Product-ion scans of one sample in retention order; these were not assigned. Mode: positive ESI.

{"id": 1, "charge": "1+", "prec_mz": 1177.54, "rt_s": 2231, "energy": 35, "ms2": [[417.27, 5], [549.24, 10], [593.20, 26], [783.50, 4], [945.55, 55], [1091.60, 5], [1133.51, 100]]}

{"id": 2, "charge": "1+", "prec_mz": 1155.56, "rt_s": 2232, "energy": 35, "ms2": [[405.47, 15], [423.32, 64], [441.22, 20], [566.48, 11], [567.10, 37], [581.31, 43], [584.37, 9], [585.15, 52], [599.44, 9], [617.19, 6], [725.11, 82], [742.88, 44], [760.96, 11], [799.18, 100], [817.02, 76], [923.03, 86], [975.16, 27], [992.98, 22]]}

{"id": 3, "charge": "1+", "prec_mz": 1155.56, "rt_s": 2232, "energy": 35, "ms2": [[423.37, 45], [486.95, 22], [585.00, 55], [712.61, 23], [725.28, 38], [743.37, 34], [761.36, 24], [799.14, 100], [817.08, 86], [889.54, 38], [922.93, 47], [991.76, 33], [992.58, 31], [1012.76, 80], [1093.19, 36], [1099.44, 25], [1136.73, 23], [1137.49, 30]]}

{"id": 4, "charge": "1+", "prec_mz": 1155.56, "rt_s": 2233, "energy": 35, "ms2": [[452.17, 57], [630.77, 19], [659.62, 15], [722.29, 20], [742.54, 15], [806.26, 13], [815.85, 9], [818.75, 26], [963.50, 48], [987.34, 39], [1011.03, 14], [1013.48, 100], [1053.23, 39], [1055.09, 18], [1097.34, 87], [1121.26, 7], [1139.30, 20]]}

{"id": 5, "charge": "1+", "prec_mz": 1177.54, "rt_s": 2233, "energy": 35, "ms2": [[549.20, 10], [593.31, 26], [783.47, 4], [945.45, 62], [1091.55, 5], [1133.53, 100]]}

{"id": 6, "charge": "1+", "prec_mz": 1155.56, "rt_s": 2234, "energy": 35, "ms2": [[405.32, 13], [423.39, 58], [441.33, 16], [566.99, 49], [581.39, 38], [584.50, 11], [585.11, 44], [599.30, 10], [725.08, 71], [742.38, 10], [743.06, 29], [799.16, 100], [816.62, 22], [817.26, 56], [922.50, 9], [923.16, 68], [975.23, 22], [993.06, 24]]}

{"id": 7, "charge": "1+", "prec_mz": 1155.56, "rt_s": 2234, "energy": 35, "ms2": [[441.29, 30], [581.29, 65], [585.15, 27], [601.25, 25], [725.30, 74], [742.94, 65], [799.16, 52], [912.66, 28], [915.08, 28], [923.01, 36], [972.67, 27], [991.44, 33], [992.72, 74], [1008.47, 32], [1012.80, 51], [1094.30, 29], [1095.49, 100], [1139.28, 30]]}

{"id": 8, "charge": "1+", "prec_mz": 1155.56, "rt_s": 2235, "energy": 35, "ms2": [[393.01, 22], [397.50, 57], [616.18, 100], [663.73, 62], [734.52, 37], [788.63, 29], [995.70, 33], [1003.56, 77], [1068.53, 67], [1097.44, 72], [1113.79, 47], [1121.63, 61], [1139.18, 37]]}

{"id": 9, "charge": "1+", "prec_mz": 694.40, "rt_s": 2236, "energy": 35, "ms2": [[243.30, 8], [261.33, 14], [335.30, 14], [353.33, 100], [437.12, 5], [497.16, 23], [497.79, 5], [514.84, 56], [553.04, 7], [576.80, 6], [595.38, 9], [596.55, 14], [648.65, 5], [658.03, 5], [659.42, 13], [675.49, 25], [676.44, 31], [677.05, 5]]}

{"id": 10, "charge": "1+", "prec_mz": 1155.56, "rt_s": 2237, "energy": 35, "ms2": [[405.35, 15], [423.38, 51], [441.28, 18], [566.51, 12], [567.16, 31], [581.28, 39], [585.07, 57], [599.21, 12], [725.15, 68], [742.29, 8], [743.02, 37], [760.99, 11], [799.19, 100], [816.30, 7], [817.18, 68], [923.05, 82], [974.96, 28], [992.89, 25]]}

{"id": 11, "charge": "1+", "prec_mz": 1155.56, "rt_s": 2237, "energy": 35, "ms2": [[479.09, 33], [554.42, 28], [585.42, 22], [656.20, 18], [713.05, 37], [739.57, 26], [801.59, 17], [953.17, 38], [991.68, 70], [992.57, 18], [1009.63, 27], [1078.49, 18], [1094.91, 22], [1095.67, 32], [1096.29, 26], [1099.62, 100], [1111.18, 30], [1135.32, 15]]}

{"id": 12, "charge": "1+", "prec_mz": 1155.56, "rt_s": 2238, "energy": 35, "ms2": [[459.12, 38], [771.66, 31], [799.14, 61], [832.74, 85], [849.05, 100], [1139.39, 22]]}

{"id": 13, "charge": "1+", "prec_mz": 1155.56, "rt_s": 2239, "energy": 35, "ms2": [[405.43, 16], [423.33, 69], [441.23, 18], [566.63, 18], [567.30, 41], [581.50, 44], [584.57, 16], [585.19, 47], [725.09, 81], [742.47, 15], [743.10, 27], [798.59, 15], [799.27, 100], [816.57, 15], [817.22, 77], [923.24, 83], [975.18, 26], [992.97, 42]]}

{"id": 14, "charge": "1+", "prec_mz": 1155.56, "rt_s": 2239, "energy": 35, "ms2": [[448.07, 17], [560.57, 11], [602.57, 13], [629.31, 7], [699.14, 32], [813.09, 30], [816.33, 18], [817.23, 30], [955.72, 29], [972.26, 37], [992.03, 78], [992.84, 28], [1070.64, 44], [1083.22, 100], [1097.21, 26], [1130.29, 7]]}

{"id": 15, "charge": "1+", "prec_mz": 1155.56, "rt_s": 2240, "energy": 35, "ms2": [[597.46, 30], [701.89, 9], [775.62, 28], [780.10, 62], [857.15, 48], [877.34, 34], [899.56, 20], [993.59, 12], [994.57, 37], [1051.23, 57], [1055.72, 38], [1071.32, 17], [1072.59, 100], [1089.40, 96], [1097.82, 79]]}

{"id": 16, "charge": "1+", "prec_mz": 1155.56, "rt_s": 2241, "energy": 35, "ms2": [[405.43, 19], [423.42, 57], [441.33, 19], [566.97, 48], [581.39, 51], [584.96, 51], [599.31, 8], [725.19, 72], [742.96, 39], [760.92, 11], [799.25, 100], [817.06, 71], [923.00, 89], [956.90, 7], [975.17, 28], [978.99, 10], [992.51, 8], [993.17, 17]]}

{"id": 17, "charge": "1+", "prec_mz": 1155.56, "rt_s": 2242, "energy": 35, "ms2": [[632.36, 48], [724.27, 30], [743.61, 18], [821.64, 70], [830.16, 27], [840.57, 45], [968.35, 33], [971.54, 92], [991.38, 18], [1061.92, 21], [1069.96, 41], [1075.76, 74], [1095.75, 27], [1096.49, 50], [1112.49, 100], [1137.19, 24], [1138.01, 37], [1138.74, 35]]}

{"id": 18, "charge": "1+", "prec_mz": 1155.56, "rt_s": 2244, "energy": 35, "ms2": [[411.48, 17], [657.37, 61], [731.76, 34], [780.28, 73], [802.77, 100], [804.18, 40], [821.46, 17], [849.32, 50], [877.28, 86], [889.32, 82], [889.99, 71], [987.47, 58], [1015.15, 58], [1070.34, 80], [1083.53, 51], [1091.58, 67], [1097.70, 17], [1098.37, 25]]}

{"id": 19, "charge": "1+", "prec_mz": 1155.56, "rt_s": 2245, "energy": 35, "ms2": [[557.63, 38], [581.34, 7], [607.67, 6], [610.41, 31], [721.64, 12], [768.96, 25], [876.55, 39], [923.27, 32], [926.62, 21], [994.42, 14], [1067.62, 20], [1071.05, 31], [1093.39, 29], [1094.53, 28], [1097.66, 10], [1100.41, 45], [1138.80, 44], [1140.18, 100]]}

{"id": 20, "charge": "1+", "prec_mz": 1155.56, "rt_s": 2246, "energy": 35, "ms2": [[508.23, 69], [549.20, 21], [710.10, 36], [773.81, 28], [774.51, 43], [787.57, 78], [810.71, 37], [842.77, 47], [887.58, 22], [888.52, 24], [938.63, 38], [1066.54, 92], [1069.99, 96], [1083.50, 100], [1087.33, 19], [1094.74, 18], [1109.39, 69], [1137.58, 40]]}

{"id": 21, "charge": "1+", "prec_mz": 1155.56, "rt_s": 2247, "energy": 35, "ms2": [[466.09, 72], [479.51, 15], [607.42, 99], [663.93, 100], [712.36, 20], [786.09, 25], [849.99, 38], [875.67, 33], [876.39, 43], [991.70, 70], [1013.94, 22], [1072.11, 19], [1109.74, 33], [1111.34, 33]]}

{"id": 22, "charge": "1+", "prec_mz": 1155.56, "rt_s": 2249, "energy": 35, "ms2": [[469.84, 35], [472.35, 25], [598.59, 22], [645.50, 38], [769.08, 26], [846.57, 73], [887.15, 99], [888.36, 49], [893.21, 85], [986.30, 42], [996.27, 45], [1012.85, 35], [1039.89, 35], [1069.51, 34], [1100.90, 100], [1111.80, 38], [1136.17, 82], [1139.04, 76]]}

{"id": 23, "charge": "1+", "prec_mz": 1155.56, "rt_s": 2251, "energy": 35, "ms2": [[415.08, 66], [417.28, 17], [436.97, 44], [600.37, 31], [633.55, 34], [738.30, 55], [774.06, 100], [806.31, 38], [806.94, 30], [825.56, 58], [877.74, 18], [886.60, 43], [887.53, 44], [963.56, 24], [1018.66, 54], [1070.29, 77], [1109.49, 27], [1118.99, 27]]}

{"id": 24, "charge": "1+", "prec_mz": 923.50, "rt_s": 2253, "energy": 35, "ms2": [[365.40, 4], [405.50, 15], [423.29, 89], [549.25, 5], [567.09, 64], [581.36, 65], [585.13, 7], [599.34, 24], [725.23, 100], [742.87, 22], [904.44, 8], [905.49, 9]]}

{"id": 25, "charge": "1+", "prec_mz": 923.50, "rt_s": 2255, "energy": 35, "ms2": [[405.37, 11], [423.42, 62], [441.27, 5], [548.94, 6], [566.45, 10], [567.07, 45], [581.31, 51], [584.61, 5], [599.29, 12], [725.22, 100], [742.21, 4], [743.12, 35], [761.00, 5]]}

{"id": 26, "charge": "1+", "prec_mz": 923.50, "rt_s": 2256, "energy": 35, "ms2": [[404.81, 7], [405.44, 18], [423.26, 100], [424.38, 41], [441.13, 9], [549.29, 7], [550.15, 8], [567.06, 77], [568.14, 18], [581.36, 59], [582.36, 13], [599.37, 16], [600.29, 12], [725.13, 76], [726.11, 25], [742.80, 27], [743.41, 12], [744.15, 9]]}

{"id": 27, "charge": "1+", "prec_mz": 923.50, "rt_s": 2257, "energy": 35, "ms2": [[405.40, 16], [423.32, 65], [441.30, 5], [549.00, 6], [567.03, 58], [581.35, 52], [585.20, 5], [599.47, 12], [725.07, 100], [742.44, 4], [743.12, 27], [760.79, 5]]}

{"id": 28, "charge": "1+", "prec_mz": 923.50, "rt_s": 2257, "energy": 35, "ms2": [[405.43, 15], [423.33, 99], [424.43, 27], [440.92, 6], [442.33, 6], [549.19, 7], [566.43, 11], [567.10, 56], [568.08, 16], [581.33, 50], [582.35, 16], [585.06, 6], [599.29, 13], [725.14, 100], [726.31, 29], [743.02, 26]]}

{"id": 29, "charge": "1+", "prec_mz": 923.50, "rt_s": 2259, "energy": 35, "ms2": [[291.35, 18], [405.39, 37], [423.24, 79], [424.36, 85], [425.47, 58], [567.03, 30], [568.23, 56], [569.18, 29], [581.48, 43], [582.48, 84], [583.51, 48], [599.32, 17], [600.37, 19], [607.41, 21], [664.11, 31], [725.54, 36], [726.28, 92], [727.30, 100]]}

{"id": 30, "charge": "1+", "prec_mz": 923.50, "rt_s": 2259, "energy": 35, "ms2": [[405.37, 13], [423.31, 74], [441.32, 5], [549.02, 9], [566.95, 58], [581.36, 60], [584.98, 7], [599.24, 16], [725.12, 100], [742.46, 6], [743.14, 24]]}

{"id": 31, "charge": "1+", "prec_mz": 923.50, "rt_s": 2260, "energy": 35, "ms2": [[405.45, 18], [423.29, 88], [424.43, 8], [441.26, 9], [549.27, 6], [566.22, 5], [566.99, 59], [568.06, 7], [581.33, 82], [582.31, 6], [584.83, 8], [599.31, 18], [724.50, 7], [725.18, 100], [726.18, 12], [743.00, 27], [744.00, 5]]}

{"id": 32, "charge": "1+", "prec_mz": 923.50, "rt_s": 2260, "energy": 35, "ms2": [[405.63, 42], [406.64, 15], [407.50, 15], [423.47, 57], [424.39, 48], [549.39, 19], [567.36, 25], [568.19, 16], [569.10, 41], [582.36, 52], [583.65, 28], [600.10, 20], [601.35, 14], [725.42, 19], [726.12, 40], [727.23, 100], [743.94, 15], [744.89, 24]]}

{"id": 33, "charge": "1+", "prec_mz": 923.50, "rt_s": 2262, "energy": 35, "ms2": [[405.37, 14], [423.35, 81], [441.34, 6], [549.12, 8], [567.04, 67], [581.37, 69], [585.18, 8], [599.30, 15], [725.07, 100], [742.99, 35]]}

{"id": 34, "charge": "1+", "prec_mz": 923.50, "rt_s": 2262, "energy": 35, "ms2": [[405.32, 17], [423.30, 100], [424.29, 13], [441.44, 10], [549.31, 11], [566.33, 7], [566.97, 54], [568.11, 6], [581.36, 79], [582.60, 7], [585.02, 12], [599.43, 13], [725.10, 90], [726.27, 11], [743.07, 24]]}

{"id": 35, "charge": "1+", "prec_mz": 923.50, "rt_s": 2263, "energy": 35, "ms2": [[405.49, 31], [406.45, 28], [423.41, 87], [424.44, 92], [425.55, 50], [567.14, 32], [568.14, 81], [569.14, 43], [581.50, 30], [582.27, 100], [583.47, 85], [601.08, 17], [725.13, 29], [726.24, 74], [727.17, 79], [744.25, 35], [745.01, 35], [881.65, 17]]}

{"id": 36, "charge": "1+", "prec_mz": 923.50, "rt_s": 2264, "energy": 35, "ms2": [[365.48, 6], [405.35, 18], [423.34, 97], [441.28, 8], [548.83, 5], [549.46, 6], [566.46, 9], [567.16, 57], [581.29, 79], [585.16, 10], [598.80, 4], [599.44, 16], [724.67, 19], [725.28, 100], [743.08, 37], [760.87, 7]]}

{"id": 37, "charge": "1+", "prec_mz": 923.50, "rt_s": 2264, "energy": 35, "ms2": [[405.51, 18], [406.42, 5], [423.34, 86], [424.50, 15], [441.12, 7], [549.08, 9], [566.93, 62], [567.86, 17], [581.36, 69], [582.38, 22], [584.33, 5], [585.30, 6], [599.20, 16], [600.42, 10], [725.11, 100], [726.10, 25], [743.10, 28], [760.92, 5]]}

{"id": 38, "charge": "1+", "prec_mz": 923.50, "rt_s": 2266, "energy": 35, "ms2": [[365.43, 4], [405.41, 16], [422.80, 5], [423.43, 69], [441.38, 7], [549.07, 6], [566.48, 11], [567.10, 52], [581.35, 65], [584.99, 7], [599.47, 14], [725.08, 100], [742.99, 28], [760.70, 4]]}

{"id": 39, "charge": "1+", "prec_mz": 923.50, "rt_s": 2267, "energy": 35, "ms2": [[405.45, 14], [406.42, 14], [423.36, 86], [424.31, 42], [441.65, 7], [549.20, 8], [566.95, 40], [567.99, 40], [581.43, 54], [582.44, 38], [599.20, 17], [600.23, 17], [725.16, 100], [726.29, 45], [742.76, 12], [743.91, 32], [791.35, 4], [906.45, 6]]}

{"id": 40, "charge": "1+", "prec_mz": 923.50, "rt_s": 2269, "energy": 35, "ms2": [[365.32, 4], [405.44, 18], [423.35, 74], [441.26, 11], [549.34, 8], [566.95, 54], [581.47, 66], [584.79, 5], [599.28, 16], [725.09, 100], [742.88, 27]]}

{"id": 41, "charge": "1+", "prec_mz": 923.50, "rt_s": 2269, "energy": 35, "ms2": [[405.40, 13], [406.49, 15], [423.26, 100], [424.35, 63], [441.42, 8], [549.31, 15], [567.03, 43], [568.19, 39], [581.51, 39], [582.47, 36], [599.36, 16], [600.26, 12], [725.11, 85], [726.17, 74], [742.69, 14], [743.56, 14], [744.23, 18], [841.70, 11]]}

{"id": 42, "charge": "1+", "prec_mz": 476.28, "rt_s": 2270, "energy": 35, "ms2": [[335.36, 100], [458.23, 5]]}

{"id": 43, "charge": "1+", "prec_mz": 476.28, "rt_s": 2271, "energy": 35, "ms2": [[335.33, 100], [458.24, 5]]}

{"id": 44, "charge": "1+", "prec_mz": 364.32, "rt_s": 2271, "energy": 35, "ms2": [[305.31, 100]]}

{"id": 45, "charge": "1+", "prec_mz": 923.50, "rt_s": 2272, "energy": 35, "ms2": [[365.35, 9], [377.18, 4], [405.51, 18], [423.41, 100], [441.51, 4], [497.49, 6], [549.12, 9], [566.89, 65], [581.39, 77], [584.48, 5], [585.13, 18], [599.30, 22], [724.64, 13], [725.25, 79], [743.02, 24], [905.69, 7]]}

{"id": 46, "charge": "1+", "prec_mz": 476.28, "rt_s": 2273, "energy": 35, "ms2": [[335.35, 100], [336.36, 16], [458.18, 5]]}

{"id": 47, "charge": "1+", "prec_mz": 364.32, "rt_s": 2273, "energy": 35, "ms2": [[305.30, 100]]}

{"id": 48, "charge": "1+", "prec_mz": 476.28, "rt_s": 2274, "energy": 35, "ms2": [[335.36, 59], [336.35, 100], [459.26, 6]]}

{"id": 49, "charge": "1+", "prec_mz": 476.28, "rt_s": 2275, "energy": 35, "ms2": [[335.31, 100], [336.29, 16], [458.17, 5]]}

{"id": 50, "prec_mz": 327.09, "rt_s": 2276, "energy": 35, "ms2": [[241.03, 8], [268.38, 5], [269.11, 42], [270.17, 6], [271.25, 15], [282.11, 6], [283.19, 7], [297.20, 100], [298.24, 14], [299.23, 8], [309.27, 15], [311.18, 7], [312.13, 26]]}

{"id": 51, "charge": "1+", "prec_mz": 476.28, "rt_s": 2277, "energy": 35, "ms2": [[335.33, 100], [458.23, 4]]}

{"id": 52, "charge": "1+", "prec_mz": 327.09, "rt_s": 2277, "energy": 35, "ms2": [[241.14, 9], [269.08, 43], [270.13, 5], [271.18, 15], [281.14, 4], [282.13, 6], [283.15, 6], [297.17, 100], [298.25, 13], [299.25, 6], [309.31, 11], [311.17, 8], [312.14, 22]]}

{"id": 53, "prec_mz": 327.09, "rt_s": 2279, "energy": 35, "ms2": [[241.16, 8], [269.20, 40], [271.17, 17], [282.14, 5], [283.20, 7], [297.15, 100], [298.18, 10], [299.18, 6], [309.30, 13], [311.17, 7], [312.16, 25]]}

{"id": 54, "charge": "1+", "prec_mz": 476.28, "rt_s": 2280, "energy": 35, "ms2": [[335.25, 100], [458.32, 5]]}

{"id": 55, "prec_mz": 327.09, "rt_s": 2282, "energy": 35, "ms2": [[241.07, 10], [269.17, 39], [271.20, 16], [281.22, 5], [282.17, 5], [283.15, 5], [297.13, 100], [298.19, 11], [299.22, 6], [308.38, 4], [309.24, 20], [311.16, 8], [312.16, 22]]}

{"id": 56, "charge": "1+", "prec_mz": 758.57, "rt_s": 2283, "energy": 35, "ms2": [[415.49, 35], [479.44, 46], [496.70, 81], [497.58, 63], [502.29, 63], [503.48, 100], [504.57, 36], [570.13, 35], [575.47, 36], [600.84, 67], [617.66, 60], [618.56, 38], [619.67, 58], [661.67, 40], [684.47, 41], [715.38, 39], [720.11, 47], [741.64, 67]]}

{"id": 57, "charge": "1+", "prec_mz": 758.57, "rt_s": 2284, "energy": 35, "ms2": [[479.19, 18], [496.63, 34], [497.44, 20], [498.64, 17], [503.42, 33], [504.41, 18], [616.51, 46], [618.63, 56], [631.88, 25], [653.65, 18], [674.56, 33], [684.32, 22], [714.36, 19], [715.43, 21], [724.10, 36], [741.30, 20], [742.38, 100], [750.71, 16]]}

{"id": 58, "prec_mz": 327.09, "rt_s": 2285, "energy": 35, "ms2": [[241.14, 12], [253.07, 4], [267.23, 5], [269.28, 42], [270.31, 6], [271.19, 17], [281.16, 8], [282.24, 8], [283.14, 7], [297.14, 100], [298.21, 15], [299.33, 8], [308.55, 15], [309.28, 65], [310.31, 4], [311.19, 9], [312.19, 23], [327.28, 4]]}

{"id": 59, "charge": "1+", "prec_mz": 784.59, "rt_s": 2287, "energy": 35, "ms2": [[270.45, 11], [359.39, 9], [387.44, 21], [477.45, 11], [502.50, 15], [504.50, 17], [601.41, 9], [625.85, 13], [641.83, 16], [643.47, 100], [648.29, 11], [672.95, 15], [684.11, 17], [696.80, 15], [724.44, 35], [725.62, 36], [766.35, 41], [775.09, 18]]}

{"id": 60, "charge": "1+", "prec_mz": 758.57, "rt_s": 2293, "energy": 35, "ms2": [[469.18, 29], [477.96, 27], [479.66, 39], [497.50, 100], [502.50, 59], [503.32, 61], [504.34, 52], [521.13, 44], [586.80, 30], [603.89, 28], [617.68, 58], [618.82, 67], [619.68, 44], [641.47, 26], [659.67, 27], [662.71, 28], [675.56, 42], [742.48, 80]]}

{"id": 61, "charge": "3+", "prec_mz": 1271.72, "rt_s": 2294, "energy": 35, "ms2": [[500.11, 14], [779.06, 13], [944.38, 14], [1043.39, 13], [1045.23, 14], [1103.85, 19], [1228.85, 14], [1229.74, 19], [1383.51, 28], [1384.24, 42], [1384.91, 34], [1433.58, 38], [1434.45, 23], [1506.70, 57], [1507.50, 67], [1508.51, 12], [1655.24, 56], [1656.12, 100]]}

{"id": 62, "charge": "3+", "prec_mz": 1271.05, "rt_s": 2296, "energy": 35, "ms2": [[500.09, 16], [1043.32, 20], [1044.39, 15], [1045.46, 18], [1094.97, 21], [1104.50, 21], [1229.92, 22], [1383.55, 63], [1384.30, 53], [1385.03, 32], [1433.39, 63], [1434.08, 56], [1506.51, 60], [1507.22, 100], [1507.98, 72], [1655.08, 55], [1655.86, 83], [1656.75, 41]]}

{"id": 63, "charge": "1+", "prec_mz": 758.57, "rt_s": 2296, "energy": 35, "ms2": [[439.69, 16], [479.51, 22], [496.66, 17], [497.56, 25], [503.55, 60], [504.63, 25], [511.56, 17], [529.33, 29], [540.28, 18], [616.59, 16], [618.74, 39], [619.64, 22], [678.58, 35], [713.12, 18], [715.39, 16], [717.64, 16], [741.18, 39], [742.33, 100]]}

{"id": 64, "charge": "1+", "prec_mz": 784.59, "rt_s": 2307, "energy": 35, "ms2": [[352.16, 11], [386.41, 28], [493.65, 11], [502.65, 11], [520.51, 15], [599.33, 15], [622.49, 16], [643.58, 100], [666.49, 10], [668.38, 11], [686.48, 24], [722.97, 14], [724.78, 27], [725.53, 28], [741.49, 20], [757.05, 13], [762.60, 13], [766.39, 29]]}

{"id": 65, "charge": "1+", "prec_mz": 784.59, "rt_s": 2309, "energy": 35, "ms2": [[255.09, 16], [387.51, 18], [502.53, 36], [504.21, 21], [520.47, 20], [522.56, 29], [609.53, 15], [618.38, 16], [642.38, 47], [643.65, 97], [673.26, 30], [721.28, 33], [724.49, 63], [725.60, 57], [737.68, 20], [741.32, 27], [766.46, 100], [775.01, 25]]}

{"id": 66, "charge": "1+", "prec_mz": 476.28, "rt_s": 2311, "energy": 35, "ms2": [[261.27, 6], [335.34, 75], [415.30, 11], [458.23, 100]]}

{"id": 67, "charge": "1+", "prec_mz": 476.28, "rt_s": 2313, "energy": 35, "ms2": [[261.32, 6], [335.30, 79], [415.34, 8], [458.15, 100]]}

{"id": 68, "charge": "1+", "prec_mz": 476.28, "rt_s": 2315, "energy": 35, "ms2": [[261.30, 5], [335.30, 70], [415.16, 10], [458.16, 100]]}

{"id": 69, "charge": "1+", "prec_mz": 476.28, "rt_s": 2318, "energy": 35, "ms2": [[261.31, 5], [335.33, 60], [415.21, 8], [458.22, 100]]}

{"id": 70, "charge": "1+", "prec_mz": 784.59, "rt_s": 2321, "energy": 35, "ms2": [[374.09, 23], [387.41, 25], [500.32, 17], [502.41, 14], [504.51, 31], [520.36, 17], [522.68, 20], [632.68, 14], [642.02, 36], [643.58, 94], [650.60, 15], [686.76, 26], [724.61, 56], [725.61, 68], [741.70, 14], [746.64, 18], [761.52, 15], [766.30, 100]]}

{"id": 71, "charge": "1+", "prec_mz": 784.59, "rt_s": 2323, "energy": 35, "ms2": [[356.41, 22], [386.51, 28], [502.38, 47], [504.64, 27], [522.52, 31], [575.48, 30], [602.41, 22], [643.19, 89], [643.80, 100], [669.58, 22], [686.63, 33], [707.35, 27], [723.45, 24], [724.51, 46], [725.44, 46], [740.87, 27], [766.45, 79], [767.24, 22]]}

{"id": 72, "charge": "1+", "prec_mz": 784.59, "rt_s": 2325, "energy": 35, "ms2": [[383.40, 27], [387.44, 31], [461.24, 20], [502.38, 19], [504.17, 32], [518.68, 27], [522.27, 58], [599.67, 32], [601.29, 36], [620.69, 26], [642.71, 59], [643.60, 100], [724.46, 84], [725.65, 93], [738.14, 36], [739.30, 34], [741.81, 35], [767.65, 34]]}

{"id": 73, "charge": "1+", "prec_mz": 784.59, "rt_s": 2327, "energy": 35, "ms2": [[385.43, 14], [416.11, 15], [461.29, 14], [502.75, 21], [524.33, 16], [642.55, 19], [643.60, 100], [649.70, 11], [661.74, 14], [696.42, 11], [699.79, 21], [724.35, 47], [725.30, 28], [738.33, 21], [739.59, 26], [765.91, 42], [766.52, 17], [767.93, 17]]}

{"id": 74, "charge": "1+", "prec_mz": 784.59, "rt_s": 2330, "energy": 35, "ms2": [[363.37, 16], [407.30, 18], [494.16, 15], [500.31, 25], [520.48, 25], [600.61, 21], [601.66, 14], [612.32, 22], [636.25, 21], [642.00, 16], [643.53, 100], [644.13, 17], [686.89, 47], [724.47, 48], [725.58, 87], [726.68, 50], [741.48, 24], [759.58, 17]]}

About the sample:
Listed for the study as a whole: Medicago truncatula, blank sample
Acquired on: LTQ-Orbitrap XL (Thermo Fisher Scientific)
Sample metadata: treatment: 34S-labeled; tissue: shoot; cultivar: Jemalong A17; organism: Medicago truncatula
Study: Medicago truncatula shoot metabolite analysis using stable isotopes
